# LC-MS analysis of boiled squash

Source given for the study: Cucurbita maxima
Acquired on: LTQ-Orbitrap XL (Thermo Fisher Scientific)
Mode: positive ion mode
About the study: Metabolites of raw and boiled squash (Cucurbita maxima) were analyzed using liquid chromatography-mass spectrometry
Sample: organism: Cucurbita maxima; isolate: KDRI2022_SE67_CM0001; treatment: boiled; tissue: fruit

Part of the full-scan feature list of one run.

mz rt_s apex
104.107 425 2.1e5
333.063 425 2.0e5
248.059 425 2.0e5
338.101 425 2.0e5
629.215 425 1.5e5
128.071 425 1.4e5
298.140 425 1.4e5
249.072 425 1.3e5
276.119 425 1.2e5
290.135 425 1.2e5
231.097 425 1.0e5
754.298 425 1.0e5
119.070 425 9.8e4
662.214 425 8.3e4
133.050 425 7.4e4
266.069 425 6.4e4
452.133 425 6.0e4
167.092 425 6.0e4
275.124 426 4.8e5
299.134 426 4.5e5
686.250 426 4.4e5
554.208 426 4.1e5
107.070 426 3.4e5
649.220 426 3.1e5
364.065 426 3.1e5
524.197 426 2.6e5
482.107 426 2.6e5
224.078 426 2.5e5
346.124 426 2.4e5
251.069 426 2.2e5
683.222 426 2.2e5
314.181 426 2.2e5
599.204 426 2.1e5
441.141 426 2.0e5
567.249 426 1.9e5
192.050 426 1.9e5
636.085 426 1.7e5
360.140 426 1.7e5
233.113 426 1.7e5
218.066 426 1.7e5
265.092 426 1.6e5
236.076 426 1.6e5
472.124 426 1.5e5
310.149 426 1.4e5
624.235 426 1.3e5
224.095 426 1.1e5
123.055 426 1.1e5
300.129 426 1.0e5
559.168 426 9.9e4
506.187 426 9.7e4
614.769 426 9.3e4
772.336 426 9.0e4
190.108 426 7.0e4
367.171 426 6.7e4
468.146 426 5.9e4
316.160 428 4.3e5
148.060 428 4.1e5
349.135 428 2.5e5
428.212 428 2.1e5
478.141 428 1.9e5
132.090 428 1.7e5
131.083 428 1.6e5
472.202 428 1.6e5
337.089 428 1.4e5
388.109 428 1.3e5
407.202 428 1.2e5
168.066 428 1.2e5
245.113 428 1.1e5
456.171 429 1.4e5
197.048 429 6.5e4
280.139 431 4.4e5
416.212 431 4.2e5
298.150 431 1.6e5
328.160 431 1.5e5
119.083 431 1.4e5
342.139 431 1.1e5
457.229 431 9.5e4
622.255 431 9.4e4
448.167 431 8.8e4
508.363 431 6.8e4
395.202 431 6.3e4
309.088 432 2.7e5
812.260 432 1.3e5
576.207 432 1.1e5
191.116 432 1.0e5
606.217 432 9.5e4
354.176 432 8.8e4
638.172 432 7.2e4
1218.776 432 5.8e4
202.017 434 6.1e4
346.047 435 2.5e5
653.131 435 6.8e4
104.071 435 5.9e4
964.960 437 8.9e4
238.074 437 6.1e4
922.259 438 2.7e5
235.175 438 9.9e4
179.049 440 3.1e5
308.101 440 2.6e5
308.073 440 1.7e5
308.104 440 1.2e5
308.064 440 1.0e5
308.119 440 9.5e4
308.113 440 7.9e4
963.957 441 1.6e5
218.102 441 1.4e5
916.365 441 8.2e4
1139.652 444 8.0e4
308.076 444 7.7e4
294.264 444 6.5e4
330.073 444 5.6e4
290.080 446 8.4e4
270.118 446 6.5e4
176.128 446 6.3e4
189.087 447 1.2e5
247.129 447 6.0e4
339.050 449 7.6e4
263.016 449 6.7e4
229.975 451 1.6e5
369.011 452 1.0e5
378.043 452 7.0e4
365.105 452 6.1e4
219.026 454 1.1e5
177.023 454 8.3e4
175.090 456 1.5e5
436.342 456 8.0e4
198.097 458 5.2e5
314.144 458 3.6e5
180.087 458 3.3e5
335.074 458 9.8e4
162.076 461 1.2e5
362.085 463 1.0e5
251.069 465 1.3e5
1146.754 465 1.2e5
229.155 468 1.3e5
150.058 470 2.2e5
203.053 472 5.6e4
235.176 473 1.0e5
204.992 475 7.5e4
284.170 479 1.1e5
277.068 479 1.0e5
219.134 479 9.7e4
256.129 484 2.6e5
378.042 484 8.2e4
540.612 485 4.8e5
293.008 485 3.3e5
154.002 485 1.9e5
235.185 485 1.4e5
322.969 485 8.8e4
178.993 485 6.3e4
235.187 485 6.0e4
1147.758 487 8.4e4
118.088 487 5.9e4
130.050 490 1.2e5
192.087 490 7.4e4
133.032 496 4.1e5
150.061 498 6.2e4
104.053 500 1.4e5
610.211 500 6.1e4
150.055 503 5.7e4
141.018 506 1.4e5
141.959 506 9.0e4
235.175 508 6.6e4
182.985 513 6.3e4
274.092 515 3.3e5
193.034 525 3.6e5
239.112 527 1.3e5
256.139 528 1.6e5
215.016 532 4.8e5
133.032 532 1.7e5
102.091 532 1.5e5
129.018 535 1.8e5
157.013 535 1.2e5
437.973 537 1.3e5
906.930 537 6.7e4
147.029 538 2.9e5
308.021 538 2.6e5
438.980 538 2.3e5
212.008 538 1.3e5
407.030 538 5.8e4
404.034 538 5.7e4
238.092 540 1.4e5
204.134 542 4.0e5
906.429 542 7.4e4
615.035 542 6.9e4
407.043 542 6.6e4
287.980 543 1.2e5
256.081 546 4.6e5
235.038 546 5.5e4
116.071 548 3.7e5
314.144 548 2.8e5
262.998 551 1.2e5
200.032 551 8.7e4
162.073 551 7.7e4
207.134 553 4.2e5
120.066 553 7.3e4
323.145 555 2.9e5
279.107 555 8.8e4
162.079 555 6.3e4
346.055 556 1.7e5
188.092 556 1.4e5
551.351 556 1.1e5
206.102 556 1.1e5
124.039 556 1.0e5
184.058 558 8.9e4
344.091 561 1.0e5
235.185 565 1.2e5
235.176 565 8.9e4
150.077 578 2.6e5
291.105 578 5.9e4
145.050 584 4.9e5
189.123 586 1.7e5
280.139 586 7.5e4
263.124 586 6.3e4
158.003 587 1.4e5
141.959 589 8.5e4
146.118 593 4.6e5
146.092 593 3.3e5
302.134 593 1.2e5
356.119 596 4.0e5
177.039 596 3.5e5
339.092 596 1.6e5
338.102 596 5.9e4
646.176 598 4.5e5
269.123 598 4.4e5
488.143 598 2.5e5
480.139 598 2.0e5
308.084 598 1.9e5
275.124 598 1.5e5
150.062 598 1.4e5
314.181 598 1.2e5
107.070 598 1.0e5
263.087 598 9.3e4
189.087 598 8.5e4
134.035 598 8.3e4
607.208 598 6.4e4
179.049 599 4.5e5
251.070 599 4.3e5
448.185 599 3.8e5
612.250 599 3.5e5
332.562 599 2.5e5
303.155 599 2.0e5
151.058 599 1.9e5
238.074 599 1.5e5
299.134 599 1.3e5
168.066 599 1.3e5
245.113 599 1.3e5
364.065 599 1.2e5
233.113 599 1.1e5
218.102 599 9.9e4
963.958 599 9.2e4
592.245 599 7.6e4
137.081 599 7.5e4
290.080 599 7.1e4
144.040 599 6.8e4
176.092 599 6.8e4
233.059 599 6.7e4
916.365 599 6.7e4
220.118 599 6.6e4
349.135 601 3.1e5
309.088 601 3.1e5
316.160 601 3.1e5
536.161 601 2.2e5
604.202 601 1.2e5
101.060 601 9.3e4
247.129 601 8.3e4
311.127 601 7.0e4
446.169 601 6.4e4
152.070 601 6.3e4
640.244 601 5.8e4
130.050 604 4.3e5
262.998 606 8.0e4
219.134 608 4.0e5
224.078 608 2.5e5
173.056 608 8.9e4
212.008 609 1.2e5
312.111 609 1.1e5
346.055 609 9.3e4
129.018 611 3.9e5
308.021 611 3.5e5
157.013 611 2.9e5
385.061 611 1.5e5
404.035 611 1.3e5
437.972 611 1.2e5
235.038 611 1.1e5
402.088 611 1.1e5
599.058 611 7.9e4
139.003 611 7.8e4
906.429 611 7.6e4
407.030 611 7.4e4
540.946 613 3.7e5
238.092 613 3.0e5
438.980 613 2.8e5
541.281 613 1.6e5
407.043 613 1.4e5
631.007 613 6.2e4
308.523 613 6.1e4
210.066 613 5.7e4
279.107 614 3.2e5
346.124 614 1.9e5
187.126 614 1.8e5
261.097 614 1.1e5
360.140 614 1.0e5
615.035 614 8.5e4
116.071 616 4.9e5
426.160 616 7.3e4
287.980 617 9.3e4
144.065 617 8.5e4
254.077 619 1.1e5
235.175 619 7.2e4
290.134 619 6.6e4
162.071 621 6.1e4
260.096 621 5.5e4
120.066 622 1.7e5
162.080 622 1.4e5
184.058 624 3.4e5
200.032 624 1.8e5
291.118 624 1.3e5
144.065 624 1.1e5
368.155 624 8.5e4
102.055 624 6.7e4
352.117 624 6.6e4
239.112 625 4.8e5
256.139 625 4.7e5
130.048 625 1.6e5
235.185 625 1.5e5
130.052 625 1.3e5
277.068 625 8.9e4
378.043 625 7.6e4
162.070 625 6.3e4
162.083 625 6.1e4
162.081 625 5.9e4
383.145 625 5.6e4
221.059 627 1.2e5
217.118 627 9.6e4
245.077 630 6.0e4
235.175 633 9.4e4
457.229 633 7.3e4
164.074 635 1.3e5
117.055 638 6.6e4
346.111 640 1.4e5
261.094 640 1.3e5
324.129 640 1.2e5
362.085 640 9.9e4
284.170 642 8.3e4
348.070 645 5.9e4
206.066 648 1.5e5
176.055 650 1.3e5
188.092 652 3.2e5
206.102 652 2.4e5
235.176 652 6.8e4
130.054 652 6.7e4
228.084 653 6.8e4
189.087 656 9.2e4
415.171 656 8.4e4
813.219 656 7.7e4
152.032 656 5.5e4
130.055 658 7.4e4
130.045 658 7.3e4
133.515 658 6.0e4
130.052 661 1.6e5
426.160 661 1.3e5
378.042 663 7.6e4
338.144 665 1.2e5
261.097 665 7.9e4
127.039 666 5.0e5
319.100 666 2.1e5
335.074 666 1.5e5
279.107 668 1.7e5
144.541 669 6.1e4
226.128 671 3.8e5
209.102 671 2.6e5
231.084 671 1.8e5
1146.754 671 1.2e5
455.138 671 6.4e4
208.064 671 5.6e4
247.058 673 6.1e4
344.091 675 1.6e5
436.342 675 8.2e4
613.159 676 2.7e5
308.081 678 2.3e5
160.108 680 6.3e4
235.175 683 8.2e4
551.351 686 1.3e5
145.050 688 4.5e5
540.612 688 4.0e5
102.091 688 1.7e5
141.959 688 9.1e4
137.132 688 7.5e4
132.102 695 2.6e5
235.185 699 8.4e4
157.013 699 6.5e4
145.050 701 4.1e5
235.175 701 8.5e4
659.112 701 7.3e4
391.284 702 1.9e5
182.985 706 6.1e4
322.107 706 5.9e4
754.298 708 8.7e4
210.061 708 6.2e4
